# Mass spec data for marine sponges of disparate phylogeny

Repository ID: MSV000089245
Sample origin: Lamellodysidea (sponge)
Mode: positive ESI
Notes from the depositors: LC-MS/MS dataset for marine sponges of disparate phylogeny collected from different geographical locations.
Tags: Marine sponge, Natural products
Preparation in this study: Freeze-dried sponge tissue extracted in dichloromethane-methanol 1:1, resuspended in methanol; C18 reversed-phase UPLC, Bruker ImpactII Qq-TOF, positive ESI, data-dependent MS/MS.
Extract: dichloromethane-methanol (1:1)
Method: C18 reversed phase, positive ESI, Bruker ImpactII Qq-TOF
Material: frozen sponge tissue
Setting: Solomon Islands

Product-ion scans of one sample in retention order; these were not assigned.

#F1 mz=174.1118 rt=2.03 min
174.112 100
128.107 62
90.904 5

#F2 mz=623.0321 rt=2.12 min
623.032 100
558.016 29
541.009 8
540.006 87
477.990 37
475.993 27
457.983 7
455.988 22
415.971 16
413.977 20
395.965 8
393.971 29
353.955 9
351.959 12
331.954 18
289.943 9
269.936 10
125.991 7

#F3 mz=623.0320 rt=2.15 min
623.033 100
558.017 30
541.009 10
540.006 81
477.990 43
475.994 31
457.984 8
455.987 25
415.971 15
413.976 22
393.971 32
351.960 12
333.949 7
331.954 17
291.937 7
290.927 7
289.943 14
269.936 9

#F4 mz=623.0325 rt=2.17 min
623.032 100
558.016 35
541.010 9
540.006 80
477.990 38
475.993 29
457.983 9
455.989 27
415.973 18
413.976 23
393.971 37
353.955 8
351.961 13
331.953 21
291.938 7
289.943 11
269.937 7
125.992 9

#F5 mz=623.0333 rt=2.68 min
623.033 100
558.017 32
541.010 9
540.006 81
477.989 40
475.994 27
455.986 26
415.973 19
413.977 16
393.971 31
353.955 9
351.961 9
331.954 18
291.937 8
290.927 7
289.944 10
269.937 9
125.992 9

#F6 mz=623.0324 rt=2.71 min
623.033 100
558.018 32
541.010 10
540.006 89
477.990 44
475.993 29
457.984 8
455.988 29
415.973 18
413.977 24
393.971 34
373.964 7
353.956 7
351.960 14
331.954 23
289.943 13
269.936 10
125.991 7

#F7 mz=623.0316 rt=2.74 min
623.032 100
558.016 34
541.010 13
540.006 98
477.989 48
475.994 29
457.983 8
455.988 28
415.974 19
413.977 21
393.970 34
351.960 15
333.949 7
331.954 18
290.927 7
289.943 14
269.936 11
125.991 8

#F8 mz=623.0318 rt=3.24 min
623.033 100
558.017 36
541.008 10
540.007 87
477.989 40
475.994 34
457.984 8
455.987 29
415.972 21
413.976 22
393.970 35
351.958 13
331.954 22
329.959 6
290.928 9
289.944 11
269.937 8
125.991 10

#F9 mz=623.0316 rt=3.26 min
623.033 100
558.017 36
541.010 11
540.005 97
477.989 47
475.993 34
457.981 9
455.986 26
415.972 21
413.976 20
393.970 35
351.960 14
331.953 18
291.939 8
290.927 9
289.944 11
269.936 12
125.991 9

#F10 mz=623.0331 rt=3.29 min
623.032 100
558.017 36
541.008 14
540.006 84
477.988 47
475.993 37
457.983 9
455.987 27
415.972 20
413.976 22
393.971 35
353.954 8
351.959 16
331.954 19
311.947 7
290.927 9
289.942 10
269.936 8

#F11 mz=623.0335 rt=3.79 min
623.032 100
558.017 39
541.010 12
540.006 93
477.989 41
475.994 31
457.983 9
455.987 26
415.972 21
413.976 23
395.967 9
393.970 40
351.960 18
331.954 23
329.957 9
289.943 15
269.937 11
125.992 11

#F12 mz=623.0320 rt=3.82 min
623.032 100
558.017 32
541.010 11
540.006 93
477.989 45
475.993 32
457.983 10
455.987 29
415.972 23
413.976 21
393.970 37
353.955 9
351.960 15
331.954 19
329.958 9
290.926 9
289.943 14
269.937 10

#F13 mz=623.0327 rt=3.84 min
623.032 100
558.017 39
541.010 10
540.006 85
477.989 43
475.993 31
457.983 10
455.987 29
415.972 18
413.977 22
393.970 33
351.960 15
333.948 7
331.953 18
329.958 10
289.942 13
269.936 12
125.991 10

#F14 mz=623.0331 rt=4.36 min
623.033 100
558.017 30
541.009 10
540.006 77
477.991 33
475.993 37
457.984 7
455.987 26
415.972 15
413.977 25
393.969 27
352.943 7
351.960 13
331.953 19
329.957 8
290.927 8
289.943 12

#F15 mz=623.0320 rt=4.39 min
623.033 100
558.018 35
541.009 9
540.006 90
477.990 37
475.993 30
457.981 8
455.989 22
415.972 16
413.977 21
393.970 31
351.960 14
333.949 8
331.954 21
289.943 15
125.992 9

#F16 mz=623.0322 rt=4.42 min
623.032 100
558.018 31
541.008 11
540.007 86
477.990 39
475.994 26
457.985 9
455.988 24
415.973 17
413.977 23
393.970 29
353.955 9
351.959 15
331.954 20
290.925 8
289.944 11
269.937 9
125.992 8

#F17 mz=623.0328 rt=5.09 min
623.033 100
558.018 35
541.009 11
540.006 90
477.990 42
475.992 34
457.981 10
455.988 25
415.973 19
413.976 21
393.970 36
353.955 9
351.961 17
331.954 18
289.943 10
287.948 8
269.936 10

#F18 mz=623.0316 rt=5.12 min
623.033 100
558.017 34
541.008 11
540.007 76
477.989 36
475.994 27
457.983 10
455.988 18
415.972 15
413.977 20
393.971 23
351.960 11
333.948 8
331.954 18
291.939 10
289.943 10
269.938 8

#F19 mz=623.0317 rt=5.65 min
623.032 100
558.016 30
541.007 10
540.006 83
477.989 37
475.993 28
457.981 9
455.987 25
415.971 16
413.978 19
393.971 27
331.954 15
289.942 11
269.937 11
125.991 9

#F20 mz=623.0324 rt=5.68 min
623.032 100
558.016 28
541.008 10
540.007 80
477.989 36
475.993 25
455.988 22
415.973 18
413.977 19
393.971 31
351.961 10
331.954 15
290.927 9
289.942 13

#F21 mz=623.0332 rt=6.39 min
623.032 100
558.018 29
541.008 11
540.006 76
477.990 36
475.994 24
455.987 23
415.971 14
413.977 18
393.971 29
351.959 12
331.955 15
289.943 8
269.936 8

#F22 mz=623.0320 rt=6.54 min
623.033 100
558.016 34
541.008 10
540.006 84
477.989 42
475.993 27
455.987 24
415.974 18
413.977 23
393.970 37
351.959 14
333.948 10
331.953 23
289.943 15
269.936 12

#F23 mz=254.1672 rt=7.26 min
254.166 100
218.189 6
138.126 6
124.112 16
111.104 5
110.096 16
108.069 5
96.081 8
91.054 7
79.055 7

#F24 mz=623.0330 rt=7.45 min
623.032 100
558.017 32
540.007 82
477.989 40
475.994 30
457.986 11
455.987 23
415.972 17
413.976 18
393.971 33
351.960 20
331.953 18
289.942 11

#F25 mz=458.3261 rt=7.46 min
458.326 97
89.043 4
88.040 100

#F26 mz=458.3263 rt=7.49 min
458.326 96
88.039 100

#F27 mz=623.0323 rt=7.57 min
623.032 100
558.017 22
540.006 76
477.989 33
475.994 22
455.987 22
415.973 16
413.977 17
393.971 32
353.956 10
351.960 12
331.953 22

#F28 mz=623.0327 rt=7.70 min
623.032 100
558.017 27
541.009 9
540.005 73
477.990 34
475.994 31
455.988 23
415.972 18
413.978 16
393.969 30
351.959 15
331.954 16
311.944 9
289.942 11
269.937 11

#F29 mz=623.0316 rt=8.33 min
623.032 100
558.017 29
541.008 8
540.006 80
477.990 40
475.993 27
457.982 9
455.987 22
415.972 14
413.977 18
393.970 30
351.960 13
331.953 19
291.938 7
290.927 8
289.943 11
269.935 9
125.991 7

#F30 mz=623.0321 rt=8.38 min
623.032 100
558.016 28
541.009 7
540.006 73
477.989 34
475.994 22
457.984 6
455.988 20
415.972 16
413.977 13
395.966 6
393.970 26
353.955 6
351.960 11
331.953 14
291.939 5
289.943 10
269.936 5

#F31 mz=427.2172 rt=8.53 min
427.218 92
331.178 7
330.184 4
329.181 22
293.202 4
245.159 5
243.162 14
100.047 5
99.044 100
87.027 6

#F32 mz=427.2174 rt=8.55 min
427.217 83
331.178 7
330.185 3
329.181 21
293.205 3
245.159 3
243.162 13
100.047 3
99.044 100
87.026 5

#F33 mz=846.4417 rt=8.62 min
438.197 7
437.193 24
433.241 12
432.238 47
417.217 4
416.216 21
415.211 91
281.137 12
147.065 6
136.084 3
135.080 38
129.054 6
120.089 9
119.085 100

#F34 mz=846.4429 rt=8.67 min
438.197 6
437.194 26
433.242 9
432.238 36
417.216 3
416.215 18
415.212 78
281.138 11
147.064 5
135.080 29
129.054 5
120.089 9
119.085 100

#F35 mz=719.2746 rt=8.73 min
719.276 100
410.027 3
409.024 27
391.013 11
330.060 3
329.058 30
312.262 3
311.258 17
238.014 6
237.010 84
194.999 6
98.032 4
97.028 64

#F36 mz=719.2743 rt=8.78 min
719.274 99
409.024 27
391.013 12
330.061 5
329.057 30
312.260 6
311.257 21
238.012 6
237.010 100
194.999 5
97.029 71

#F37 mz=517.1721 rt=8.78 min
517.172 100
184.073 17

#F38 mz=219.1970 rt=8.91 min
219.197 100
119.085 6
105.070 8
96.080 4
93.070 8
91.054 15
79.055 12
70.065 5

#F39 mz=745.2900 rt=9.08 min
745.290 74
409.023 30
391.011 15
337.273 11
329.057 29
238.013 8
237.009 100
194.999 5
97.028 75

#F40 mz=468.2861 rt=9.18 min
238.213 9
237.208 100
228.203 7
219.198 11

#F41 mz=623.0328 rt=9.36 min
623.033 100
558.017 33
541.008 8
540.007 78
477.989 41
475.993 29
457.984 9
455.986 21
415.973 12
413.976 22
393.970 35
351.959 15
331.953 19
311.946 8
291.938 8
289.943 11
269.936 8
125.991 9

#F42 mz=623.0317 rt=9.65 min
623.032 100
558.017 29
541.009 9
540.006 76
477.989 38
475.994 28
457.983 6
455.987 22
415.971 14
413.977 17
395.968 6
393.971 28
351.960 11
331.953 16
291.938 7
289.943 8
269.936 6
125.991 8

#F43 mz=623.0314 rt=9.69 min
623.032 100
558.017 29
541.008 9
540.006 86
477.989 42
475.994 28
457.983 6
455.988 24
415.971 17
413.976 17
393.970 30
373.964 6
353.955 7
351.960 14
331.953 19
291.938 7
289.943 12
125.991 9

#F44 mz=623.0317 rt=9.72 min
623.032 100
558.018 25
541.008 9
540.006 75
477.989 31
475.993 24
457.984 6
455.987 20
415.973 14
413.977 17
393.970 28
351.960 10
331.953 16
311.948 6
291.938 6
290.927 6
289.943 8
269.936 6

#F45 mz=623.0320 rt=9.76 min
623.032 100
558.016 29
541.007 9
540.006 80
477.989 40
475.993 26
457.982 6
455.987 21
415.973 13
413.977 18
395.965 7
393.970 31
351.959 13
331.954 17
291.939 7
289.942 10
269.936 6
125.991 8

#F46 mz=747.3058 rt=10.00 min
747.306 81
410.029 4
409.023 33
391.013 15
340.293 4
339.289 19
329.057 33
311.047 3
238.012 7
237.009 100
194.999 5
98.031 4
97.028 72

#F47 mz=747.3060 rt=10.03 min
747.306 100
410.027 4
409.023 33
391.013 15
340.292 3
339.289 15
330.061 4
329.057 32
238.013 7
237.009 98
218.999 3
194.999 6
98.032 3
97.028 67

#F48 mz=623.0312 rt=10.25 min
623.032 94
558.016 43
541.009 12
540.006 100
477.989 48
475.994 35
457.983 10
455.988 25
415.973 20
413.977 24
393.971 42
351.960 17
331.953 23
329.957 8
291.938 7
290.926 9
289.943 12
269.936 10

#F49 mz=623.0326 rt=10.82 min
623.032 100
558.017 33
541.009 11
540.006 89
477.989 39
475.994 27
457.984 8
455.987 23
415.971 17
413.976 20
393.970 33
373.964 7
353.956 7
351.960 14
331.953 18
289.943 10
269.937 7
125.991 7

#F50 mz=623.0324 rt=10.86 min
623.033 100
558.017 29
541.009 9
540.006 76
477.989 37
475.994 25
457.985 7
455.987 26
415.972 17
413.977 18
393.971 28
353.956 7
351.960 10
331.953 18
311.949 6
290.928 6
289.944 9
269.937 7

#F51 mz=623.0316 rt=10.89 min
623.032 100
558.017 30
541.010 8
540.006 76
477.990 32
475.993 27
457.983 7
455.988 21
415.972 12
413.977 19
393.971 30
353.955 6
351.959 10
331.953 17
311.946 6
289.943 10
269.937 7
125.991 6

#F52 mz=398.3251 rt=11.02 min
398.326 100
379.300 5
85.029 44

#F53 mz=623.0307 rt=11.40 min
623.032 100
558.017 33
541.009 9
540.006 88
477.990 41
475.994 28
457.985 7
455.988 22
415.972 17
413.976 19
393.970 28
351.960 13
331.953 18
290.927 7
289.942 10
269.937 8
184.073 26
125.991 7

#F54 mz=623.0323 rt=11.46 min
623.032 100
558.017 27
541.009 11
540.006 77
477.989 37
475.993 27
457.982 7
455.987 22
415.974 16
413.977 17
393.971 30
353.955 6
351.959 14
333.949 6
331.954 18
289.942 9
269.936 8
184.073 33

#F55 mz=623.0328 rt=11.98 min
623.032 100
558.017 36
541.007 10
540.006 83
477.989 38
475.994 25
457.983 9
455.987 24
415.973 18
413.977 19
393.971 31
351.960 12
333.949 9
331.953 22
289.943 12
269.936 10
184.073 21
125.991 10

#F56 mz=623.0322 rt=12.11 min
623.032 100
558.017 31
541.009 11
540.006 90
477.990 42
475.994 34
455.988 22
415.972 16
413.977 19
393.971 32
351.961 14
331.953 20
329.957 8
291.939 8
290.928 8
289.943 14
269.936 8
184.073 43

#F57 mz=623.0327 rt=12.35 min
623.032 100
558.016 30
541.009 12
540.006 78
477.989 39
475.992 27
455.988 23
415.973 17
413.977 19
393.970 32
351.960 10
331.954 20
291.937 9
290.927 8
289.943 11
269.937 8
184.073 14
125.991 7

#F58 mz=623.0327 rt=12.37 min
623.033 100
558.017 31
541.010 10
540.006 76
477.990 40
475.994 26
457.983 9
455.988 23
415.972 18
413.977 18
393.970 31
351.960 12
331.953 16
291.938 7
289.943 10
269.937 9
184.073 12
125.991 7

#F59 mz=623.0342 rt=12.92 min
623.031 100
558.018 30
540.006 91
477.989 40
475.993 34
455.986 22
415.972 17
413.976 23
393.970 34
351.961 13
331.953 17
289.944 13

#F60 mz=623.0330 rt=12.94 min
623.032 100
558.016 25
540.005 79
477.990 42
475.992 31
455.986 27
415.971 17
413.976 22
393.970 27
351.959 12
331.955 19
290.926 11
289.943 14
269.935 11
184.073 17
